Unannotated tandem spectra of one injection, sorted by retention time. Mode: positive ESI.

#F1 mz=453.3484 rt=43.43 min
- 187.037 -> 999
- 188.040 -> 116
- 189.040 -> 35
- 205.044 -> 49

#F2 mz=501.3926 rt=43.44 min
- 123.044 -> 136
- 131.082 -> 164
- 158.965 -> 999
- 211.207 -> 157
- 218.134 -> 157
- 226.952 -> 564
- 249.144 -> 157
- 339.286 -> 114
- 369.196 -> 136
- 460.244 -> 136
- 463.316 -> 143
- 469.244 -> 157
- 499.374 -> 107

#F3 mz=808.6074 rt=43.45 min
- 146.981 -> 749
- 184.074 -> 999
- 338.108 -> 90
- 383.349 -> 83
- 387.298 -> 87
- 548.363 -> 83
- 603.534 -> 127
- 625.513 -> 420
- 626.506 -> 134
- 749.511 -> 568
- 750.510 -> 333
- 751.512 -> 105
- 751.563 -> 141
- 805.536 -> 98

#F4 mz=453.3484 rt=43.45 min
- 187.037 -> 999
- 188.038 -> 161
- 205.046 -> 117

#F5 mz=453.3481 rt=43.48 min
- 187.037 -> 999
- 188.041 -> 131
- 205.049 -> 54

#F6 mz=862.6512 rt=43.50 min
- 264.269 -> 409
- 265.273 -> 80
- 282.278 -> 71
- 490.499 -> 35
- 502.497 -> 173
- 503.500 -> 79
- 504.514 -> 48
- 520.509 -> 999
- 521.512 -> 516
- 522.514 -> 69
- 523.519 -> 30
- 538.511 -> 49
- 682.565 -> 32
- 844.622 -> 45

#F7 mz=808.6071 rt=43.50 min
- 146.982 -> 809
- 184.072 -> 999
- 361.277 -> 138
- 387.296 -> 119
- 453.335 -> 124
- 465.233 -> 171
- 623.492 -> 124
- 625.518 -> 471
- 626.517 -> 266
- 626.555 -> 176
- 627.533 -> 119
- 747.518 -> 128
- 749.509 -> 761
- 750.508 -> 276

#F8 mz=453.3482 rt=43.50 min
- 187.037 -> 999
- 188.040 -> 140
- 205.049 -> 46

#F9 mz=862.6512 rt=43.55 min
- 264.268 -> 514
- 265.271 -> 135
- 282.280 -> 61
- 490.503 -> 42
- 491.501 -> 43
- 502.500 -> 173
- 503.503 -> 71
- 520.508 -> 999
- 521.511 -> 392
- 522.516 -> 81
- 523.521 -> 32
- 538.522 -> 32
- 844.611 -> 76
- 845.616 -> 39

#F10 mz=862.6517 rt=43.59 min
- 264.268 -> 473
- 265.272 -> 88
- 282.279 -> 62
- 490.495 -> 59
- 502.497 -> 220
- 503.503 -> 62
- 520.509 -> 999
- 521.513 -> 364
- 522.514 -> 68
- 523.525 -> 31
- 538.517 -> 34
- 844.617 -> 56

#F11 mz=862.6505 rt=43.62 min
- 264.269 -> 391
- 265.271 -> 64
- 282.278 -> 67
- 502.496 -> 157
- 503.498 -> 46
- 520.509 -> 999
- 521.512 -> 433
- 522.516 -> 69
- 844.626 -> 35

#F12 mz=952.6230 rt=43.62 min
- 385.238 -> 108
- 523.311 -> 72
- 587.464 -> 75
- 593.372 -> 63
- 800.979 -> 75
- 884.608 -> 999
- 885.612 -> 475
- 885.738 -> 78
- 886.618 -> 78
- 887.646 -> 72
- 888.630 -> 78
- 906.593 -> 114
- 907.583 -> 111
- 908.593 -> 72

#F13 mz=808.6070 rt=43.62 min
- 112.986 -> 155
- 125.002 -> 126
- 131.084 -> 126
- 146.981 -> 965
- 184.073 -> 999
- 524.310 -> 161
- 603.537 -> 224
- 625.514 -> 522
- 626.522 -> 476
- 746.504 -> 155
- 749.507 -> 855
- 750.510 -> 563
- 751.527 -> 264
- 752.525 -> 132

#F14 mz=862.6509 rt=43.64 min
- 256.264 -> 35
- 264.269 -> 448
- 265.271 -> 75
- 282.279 -> 87
- 490.500 -> 38
- 502.497 -> 153
- 503.502 -> 99
- 504.506 -> 37
- 520.508 -> 999
- 521.512 -> 403
- 522.516 -> 91
- 844.609 -> 40
- 845.620 -> 45

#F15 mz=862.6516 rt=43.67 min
- 252.270 -> 34
- 264.268 -> 358
- 265.270 -> 119
- 282.280 -> 37
- 502.497 -> 147
- 503.499 -> 54
- 520.509 -> 999
- 521.512 -> 408
- 522.515 -> 97
- 845.632 -> 34

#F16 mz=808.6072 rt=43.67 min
- 146.981 -> 755
- 164.988 -> 159
- 184.074 -> 999
- 226.949 -> 122
- 361.268 -> 178
- 385.234 -> 115
- 442.300 -> 126
- 603.528 -> 141
- 604.537 -> 122
- 625.520 -> 537
- 627.524 -> 181
- 749.511 -> 807
- 750.510 -> 422
- 751.515 -> 133

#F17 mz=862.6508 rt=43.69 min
- 264.269 -> 339
- 265.272 -> 107
- 282.281 -> 60
- 283.286 -> 34
- 490.498 -> 31
- 502.496 -> 145
- 503.501 -> 46
- 520.507 -> 999
- 521.512 -> 375
- 522.517 -> 63
- 538.521 -> 38
- 844.616 -> 58

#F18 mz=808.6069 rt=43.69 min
- 146.981 -> 770
- 184.074 -> 999
- 185.077 -> 129
- 189.168 -> 81
- 227.955 -> 81
- 361.267 -> 129
- 506.370 -> 92
- 528.330 -> 136
- 603.532 -> 195
- 625.515 -> 549
- 626.519 -> 273
- 749.507 -> 719
- 750.509 -> 240
- 805.525 -> 96

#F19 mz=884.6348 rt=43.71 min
- 121.098 -> 234
- 227.199 -> 259
- 425.351 -> 234
- 453.335 -> 999
- 454.336 -> 296
- 457.328 -> 345
- 471.335 -> 284
- 546.247 -> 234
- 546.527 -> 395
- 618.505 -> 271
- 808.570 -> 234
- 817.606 -> 234
- 818.576 -> 333
- 881.684 -> 284

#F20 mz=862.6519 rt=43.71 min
- 264.268 -> 397
- 265.271 -> 76
- 282.279 -> 49
- 490.496 -> 38
- 502.496 -> 174
- 503.503 -> 60
- 504.512 -> 32
- 520.508 -> 999
- 521.511 -> 380
- 522.515 -> 62
- 844.608 -> 51
- 845.616 -> 45

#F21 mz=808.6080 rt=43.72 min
- 146.981 -> 830
- 184.075 -> 619
- 226.949 -> 225
- 603.539 -> 170
- 624.510 -> 150
- 625.511 -> 510
- 626.515 -> 310
- 627.530 -> 140
- 683.465 -> 155
- 740.567 -> 125
- 749.512 -> 999
- 750.511 -> 455
- 751.516 -> 230
- 805.556 -> 155

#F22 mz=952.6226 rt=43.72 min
- 359.263 -> 68
- 385.249 -> 153
- 386.232 -> 57
- 453.339 -> 78
- 884.603 -> 999
- 885.606 -> 711
- 886.080 -> 53
- 886.598 -> 263
- 886.666 -> 53
- 886.743 -> 78
- 887.611 -> 92
- 888.618 -> 68
- 906.583 -> 334
- 907.593 -> 68

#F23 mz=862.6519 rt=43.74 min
- 264.269 -> 574
- 265.273 -> 97
- 282.278 -> 73
- 490.494 -> 36
- 502.499 -> 184
- 503.501 -> 112
- 504.507 -> 39
- 520.508 -> 999
- 521.511 -> 461
- 522.518 -> 91
- 538.521 -> 37
- 844.620 -> 57
- 845.613 -> 36

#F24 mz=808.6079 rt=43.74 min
- 135.114 -> 174
- 146.982 -> 999
- 184.072 -> 977
- 363.288 -> 122
- 469.259 -> 118
- 506.365 -> 118
- 603.539 -> 201
- 625.517 -> 615
- 626.529 -> 358
- 749.513 -> 549
- 750.507 -> 270
- 751.492 -> 157
- 751.530 -> 166
- 806.583 -> 270

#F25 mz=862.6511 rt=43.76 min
- 252.268 -> 33
- 264.268 -> 500
- 265.271 -> 83
- 282.278 -> 54
- 502.496 -> 208
- 503.500 -> 76
- 504.508 -> 45
- 520.508 -> 999
- 521.514 -> 413
- 522.514 -> 72
- 538.521 -> 37
- 682.550 -> 42
- 844.617 -> 88

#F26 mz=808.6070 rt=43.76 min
- 146.982 -> 999
- 162.969 -> 119
- 184.073 -> 825
- 361.275 -> 148
- 362.274 -> 178
- 465.242 -> 203
- 603.526 -> 163
- 604.521 -> 178
- 623.506 -> 203
- 625.515 -> 697
- 626.523 -> 227
- 749.505 -> 697
- 750.513 -> 573
- 751.520 -> 168

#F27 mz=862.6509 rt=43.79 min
- 264.268 -> 484
- 265.272 -> 112
- 282.281 -> 47
- 502.496 -> 191
- 503.503 -> 60
- 520.509 -> 999
- 521.512 -> 352
- 522.518 -> 61
- 844.607 -> 34
- 845.630 -> 39

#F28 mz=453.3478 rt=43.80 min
- 45.977 -> 70
- 121.924 -> 44
- 186.908 -> 51
- 187.037 -> 999
- 188.040 -> 369
- 189.047 -> 49
- 205.046 -> 86
- 219.174 -> 51
- 313.266 -> 44
- 346.243 -> 49
- 385.242 -> 82
- 387.242 -> 44

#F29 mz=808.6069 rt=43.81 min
- 125.006 -> 106
- 146.980 -> 999
- 184.073 -> 267
- 184.148 -> 102
- 525.314 -> 153
- 603.534 -> 181
- 604.533 -> 146
- 623.492 -> 114
- 625.516 -> 586
- 626.524 -> 228
- 627.530 -> 134
- 749.507 -> 834
- 750.515 -> 543
- 751.497 -> 106

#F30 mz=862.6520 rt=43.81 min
- 252.269 -> 33
- 264.269 -> 433
- 265.270 -> 101
- 282.280 -> 51
- 490.496 -> 37
- 502.497 -> 165
- 503.499 -> 123
- 520.508 -> 999
- 521.511 -> 450
- 522.516 -> 83
- 844.607 -> 64

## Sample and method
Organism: Homo sapiens
MS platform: maXis
Clinical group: cystic fibrosis
Material: sputum
Method: maXis instrument, HPLC
Study: CF sputum HPLC CF v non-CF maxis
MassIVE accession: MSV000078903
